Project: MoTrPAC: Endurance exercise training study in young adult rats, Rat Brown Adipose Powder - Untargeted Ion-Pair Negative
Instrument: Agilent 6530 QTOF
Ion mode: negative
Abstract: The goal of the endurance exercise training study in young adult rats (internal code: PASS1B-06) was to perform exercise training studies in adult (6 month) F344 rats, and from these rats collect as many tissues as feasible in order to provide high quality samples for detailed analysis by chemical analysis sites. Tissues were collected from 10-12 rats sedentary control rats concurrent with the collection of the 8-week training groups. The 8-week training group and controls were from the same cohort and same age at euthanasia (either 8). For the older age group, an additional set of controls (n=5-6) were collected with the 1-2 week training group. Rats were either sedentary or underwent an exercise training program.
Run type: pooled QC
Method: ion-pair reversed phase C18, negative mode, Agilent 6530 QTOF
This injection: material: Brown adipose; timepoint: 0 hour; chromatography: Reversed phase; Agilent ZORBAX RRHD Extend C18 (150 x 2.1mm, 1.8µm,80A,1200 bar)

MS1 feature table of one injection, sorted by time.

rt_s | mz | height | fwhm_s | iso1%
407 | 326.934 | 2.8e3 | 6 | -
407 | 392.929 | 2.7e3 | 6 | -
407 | 288.944 | 2.6e3 | 7 | -
407 | 466.921 | 2.5e3 | 7 | -
407 | 438.933 | 2.5e3 | 4 | -
407 | 731.011 | 2.3e3 | 5 | -
407 | 294.935 | 2.2e3 | 5 | -
407 | 486.910 | 2.1e3 | 7 | -
407 | 592.947 | 2.1e3 | 13 | -
407 | 634.988 | 2.0e3 | 11 | -
407 | 560.948 | 2.0e3 | 9 | -
407 | 516.025 | 1.9e3 | 7 | -
407 | 672.949 | 1.8e3 | 4 | -
407 | 774.975 | 1.7e3 | 5 | -
407 | 700.930 | 1.7e3 | 8 | -
408 | 390.931 | 4.5e3 | 8 | -
408 | 485.014 | 4.1e3 | 6 | -
408 | 472.935 | 2.9e3 | 8 | -
408 | 455.029 | 2.6e3 | 7 | -
408 | 228.965 | 2.4e3 | 7 | -
408 | 444.953 | 2.0e3 | 8 | -
408 | 468.911 | 1.9e3 | 6 | -
408 | 638.959 | 1.8e3 | 6 | -
408 | 476.953 | 1.7e3 | 8 | -
409 | 477.009 | 6.8e3 | 9 | 24
409 | 491.031 | 6.8e3 | 5 | -
409 | 401.020 | 6.5e3 | 6 | -
409 | 373.023 | 6.1e3 | 6 | -
409 | 352.954 | 4.6e3 | 8 | -
409 | 376.975 | 4.4e3 | 5 | -
409 | 117.929 | 3.7e3 | 23 | -
409 | 319.018 | 3.4e3 | 7 | -
409 | 388.937 | 3.3e3 | 8 | -
409 | 436.951 | 3.3e3 | 10 | -
409 | 483.025 | 3.2e3 | 17 | -
409 | 499.052 | 2.8e3 | 5 | -
409 | 513.014 | 2.7e3 | 8 | -
409 | 324.940 | 2.4e3 | 7 | -
409 | 527.047 | 2.1e3 | 4 | -
409 | 354.952 | 2.1e3 | 5 | -
409 | 378.972 | 2.1e3 | 11 | -
409 | 610.981 | 2.1e3 | 6 | -
409 | 582.958 | 1.8e3 | 9 | -
409 | 313.003 | 1.8e3 | 4 | -
410 | 423.065 | 7.3e3 | 4 | -
410 | 300.984 | 6.3e3 | 6 | -
410 | 218.981 | 6.2e3 | 7 | -
410 | 305.054 | 5.9e3 | 5 | -
410 | 349.048 | 5.2e3 | 4 | -
410 | 467.022 | 4.8e3 | 7 | -
410 | 426.077 | 4.8e3 | 8 | -
410 | 417.048 | 4.8e3 | 5 | -
410 | 382.987 | 4.6e3 | 6 | -
410 | 464.989 | 3.9e3 | 9 | -
410 | 549.023 | 3.9e3 | 6 | -
410 | 543.008 | 3.8e3 | 9 | -
410 | 457.004 | 3.7e3 | 5 | -
410 | 431.048 | 3.7e3 | 4 | -
410 | 431.083 | 3.6e3 | 4 | -
410 | 263.007 | 3.5e3 | 4 | -
410 | 160.999 | 3.4e3 | 4 | -
410 | 507.032 | 3.3e3 | 9 | -
410 | 354.993 | 2.9e3 | 9 | -
410 | 220.979 | 2.9e3 | 6 | -
410 | 393.074 | 2.7e3 | 5 | -
410 | 320.968 | 2.5e3 | 5 | -
410 | 402.971 | 2.4e3 | 4 | -
410 | 267.046 | 2.4e3 | 6 | -
410 | 358.007 | 2.4e3 | 22 | -
410 | 194.937 | 2.2e3 | 16 | -
410 | 418.960 | 2.2e3 | 11 | -
410 | 384.981 | 2.1e3 | 5 | -
410 | 476.141 | 2.0e3 | 23 | -
410 | 583.027 | 1.9e3 | 5 | -
410 | 513.084 | 1.7e3 | 4 | -
411 | 385.020 | 5.1e3 | 7 | -
411 | 345.011 | 4.7e3 | 5 | -
411 | 427.011 | 2.9e3 | 6 | -
411 | 500.962 | 2.0e3 | 9 | -
412 | 508.079 | 2.0e3 | 7 | -
412 | 448.068 | 1.9e3 | 5 | -
413 | 100.934 | 6.8e3 | 10 | -
413 | 189.040 | 4.8e3 | 7 | -
413 | 426.032 | 4.1e3 | 9 | -
413 | 133.924 | 2.7e3 | 7 | -
413 | 516.036 | 2.0e3 | 5 | -
413 | 181.842 | 1.8e3 | 4 | -
414 | 607.133 | 6.4e3 | 5 | -
414 | 486.044 | 5.7e3 | 7 | -
414 | 182.825 | 5.6e3 | 6 | -
414 | 162.841 | 5.1e3 | 4 | -
414 | 410.062 | 5.0e3 | 8 | -
414 | 635.143 | 4.7e3 | 5 | -
414 | 999.922 | 4.3e3 | 6 | 26
414 | 158.845 | 4.2e3 | 5 | -
414 | 406.003 | 3.6e3 | 7 | -
414 | 409.983 | 3.6e3 | 5 | -
414 | 403.955 | 3.4e3 | 5 | -
414 | 401.960 | 3.3e3 | 6 | -
414 | 629.116 | 3.3e3 | 6 | -
414 | 407.990 | 3.0e3 | 4 | -
414 | 431.962 | 2.9e3 | 6 | -
414 | 184.822 | 2.8e3 | 5 | -
414 | 464.053 | 2.8e3 | 21 | -
414 | 478.090 | 2.7e3 | 8 | -
414 | 562.024 | 2.6e3 | 12 | -
414 | 272.089 | 2.2e3 | 6 | -
414 | 601.106 | 1.8e3 | 12 | -
415 | 350.040 | 5.8e3 | 6 | -
415 | 500.073 | 3.5e3 | 7 | -
415 | 480.020 | 3.4e3 | 9 | -
415 | 508.031 | 2.8e3 | 8 | -
415 | 432.044 | 2.4e3 | 7 | -
415 | 427.983 | 2.4e3 | 11 | -
415 | 141.915 | 2.3e3 | 5 | -
415 | 415.990 | 2.1e3 | 8 | -
415 | 412.066 | 1.8e3 | 4 | -
415 | 568.045 | 1.7e3 | 8 | -
416 | 165.894 | 3.6e3 | 7 | -
416 | 458.037 | 3.1e3 | 15 | -
416 | 143.913 | 3.1e3 | 5 | -
416 | 651.102 | 2.2e3 | 5 | -
416 | 644.025 | 1.7e3 | 7 | -
417 | 163.896 | 4.6e3 | 7 | -
417 | 385.025 | 4.1e3 | 7 | -
417 | 166.018 | 4.0e3 | 6 | -
417 | 407.014 | 1.8e3 | 5 | -
419 | 372.959 | 2.9e3 | 9 | -
419 | 290.957 | 2.4e3 | 8 | -
419 | 514.979 | 2.1e3 | 8 | -
419 | 483.977 | 1.8e3 | 11 | -
419 | 288.120 | 1.7e3 | 5 | -
420 | 310.202 | 2.4e3 | 48 | -
420 | 446.098 | 1.9e3 | 6 | -
420 | 262.010 | 1.9e3 | 9 | -
420 | 394.961 | 1.9e3 | 54 | -
421 | 616.946 | 1.9e3 | 8 | -
421 | 235.979 | 1.7e3 | 38 | -
421 | 454.955 | 1.7e3 | 8 | -
421 | 476.141 | 1.7e3 | 13 | -
422 | 518.953 | 3.5e3 | 51 | -
422 | 574.953 | 2.3e3 | 27 | -
422 | 350.109 | 2.3e3 | 5 | -
422 | 378.976 | 1.8e3 | 14 | -
422 | 376.922 | 1.7e3 | 8 | -
423 | 392.965 | 4.4e3 | 52 | -
423 | 216.854 | 2.3e3 | 18 | -
423 | 618.917 | 2.1e3 | 30 | -
424 | 442.969 | 3.0e3 | 7 | -
424 | 408.983 | 2.2e3 | 23 | -
424 | 410.936 | 1.7e3 | 21 | -
425 | 316.979 | 6.7e3 | 58 | 17
425 | 282.958 | 3.9e3 | 15 | -
425 | 382.013 | 3.1e3 | 54 | -
425 | 368.154 | 2.8e3 | 20 | -
425 | 600.951 | 2.5e3 | 26 | -
425 | 558.956 | 2.3e3 | 10 | -
425 | 534.915 | 2.2e3 | 16 | -
425 | 242.965 | 1.8e3 | 14 | -
426 | 581.989 | 1.9e3 | 38 | -
426 | 572.989 | 1.9e3 | 14 | -
427 | 474.968 | 5.1e3 | 54 | 25
427 | 598.958 | 4.2e3 | 37 | -
427 | 358.949 | 3.5e3 | 34 | -
427 | 545.013 | 2.7e3 | 16 | -
427 | 442.973 | 2.4e3 | 9 | -
427 | 456.939 | 1.9e3 | 16 | -
427 | 326.983 | 1.8e3 | 8 | -
427 | 710.993 | 1.8e3 | 10 | -
427 | 544.932 | 1.8e3 | 9 | -
427 | 296.902 | 1.7e3 | 20 | -
428 | 434.951 | 4.5e3 | 25 | -
428 | 469.029 | 4.5e3 | 14 | -
428 | 334.978 | 4.5e3 | 25 | -
428 | 176.988 | 4.0e3 | 24 | -
428 | 546.989 | 3.8e3 | 14 | -
428 | 604.971 | 3.0e3 | 18 | -
428 | 446.965 | 2.3e3 | 12 | -
428 | 494.929 | 2.0e3 | 17 | -
428 | 582.960 | 1.8e3 | 12 | -
428 | 664.963 | 1.7e3 | 15 | -
429 | 482.982 | 4.2e3 | 25 | -
429 | 540.970 | 3.9e3 | 35 | 27
429 | 484.977 | 2.2e3 | 20 | -
429 | 510.936 | 2.1e3 | 18 | -
429 | 364.961 | 2.0e3 | 22 | -
429 | 704.976 | 1.9e3 | 53 | -
431 | 178.018 | 2.0e3 | 6 | -
432 | 802.025 | 5.1e3 | 8 | -
432 | 601.079 | 4.8e3 | 6 | -
432 | 826.108 | 3.5e3 | 6 | -
432 | 842.072 | 2.6e3 | 7 | -
432 | 766.086 | 2.2e3 | 7 | -
432 | 932.631 | 1.8e3 | 4 | -
432 | 803.017 | 1.7e3 | 8 | -
433 | 747.081 | 7.4e3 | 8 | 37
433 | 1015.638 | 7.2e3 | 5 | 70
433 | 726.041 | 5.5e3 | 6 | 40
433 | 698.078 | 5.1e3 | 6 | 43
433 | 782.059 | 4.8e3 | 8 | 29
